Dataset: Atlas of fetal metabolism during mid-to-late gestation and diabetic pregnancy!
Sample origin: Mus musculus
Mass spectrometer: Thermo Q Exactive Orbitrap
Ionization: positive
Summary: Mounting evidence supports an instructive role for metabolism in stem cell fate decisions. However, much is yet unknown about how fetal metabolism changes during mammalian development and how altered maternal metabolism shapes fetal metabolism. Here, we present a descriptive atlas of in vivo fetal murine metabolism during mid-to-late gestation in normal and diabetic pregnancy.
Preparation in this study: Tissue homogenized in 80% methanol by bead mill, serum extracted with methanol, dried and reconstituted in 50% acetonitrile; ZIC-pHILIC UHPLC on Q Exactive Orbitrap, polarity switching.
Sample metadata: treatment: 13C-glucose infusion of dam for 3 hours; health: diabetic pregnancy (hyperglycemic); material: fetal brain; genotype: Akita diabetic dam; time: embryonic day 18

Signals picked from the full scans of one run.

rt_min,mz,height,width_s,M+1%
26.56,251.1270,4.2e3,86,-
26.56,118.0730,3.6e3,18,-
26.56,174.0759,3.5e3,25,-
26.62,212.0626,3.5e4,43,-
26.62,104.0827,5.9e3,53,-
26.62,194.1289,4.1e3,42,-
26.62,239.1796,3.9e3,32,-
26.62,196.1176,3.7e3,82,-
26.62,199.0965,3.5e3,25,-
26.68,153.0505,3.9e3,39,-
26.68,234.1707,3.9e3,22,-
26.68,82.0531,3.6e3,28,-
26.74,212.0113,3.7e4,46,-
26.74,254.1494,3.9e3,39,-
26.74,241.2159,3.7e3,50,-
26.80,212.0583,3.5e4,24,-
26.80,171.0864,8.4e3,21,-
26.80,318.9380,4.2e3,64,-
26.80,170.0811,3.8e3,43,-
26.86,171.1711,1.2e4,149,-
26.86,138.0911,4.4e3,88,-
26.86,366.2095,4.3e3,85,-
26.86,215.1020,4.2e3,68,-
26.86,433.0408,4.2e3,46,-
26.86,201.1481,3.9e3,39,-
26.91,123.1169,4.2e3,53,-
26.97,268.1032,4.0e3,42,-
27.03,212.1293,4.4e4,53,-
27.03,118.1007,5.0e3,39,-
27.09,486.2797,4.2e3,49,-
27.15,136.1119,4.5e3,60,-
27.15,155.0812,3.9e3,14,-
27.21,140.0704,4.4e3,164,-
27.21,205.1180,3.9e3,63,-
27.26,212.1378,1.2e4,53,-
27.26,184.0966,4.0e3,35,-
27.32,421.1993,4.5e3,21,-
27.38,408.3673,4.9e3,207,-
27.38,380.1904,4.0e3,52,-
27.44,230.1173,4.1e3,74,-
27.44,309.1800,4.0e3,21,-
27.44,201.1482,3.8e3,25,-
27.50,212.1743,3.9e4,31,-
27.50,216.2319,5.8e3,28,-
27.50,159.1571,3.6e3,35,-
27.67,215.1019,4.1e3,31,-
27.67,266.9141,3.9e3,21,-
27.73,204.0864,4.1e3,28,-
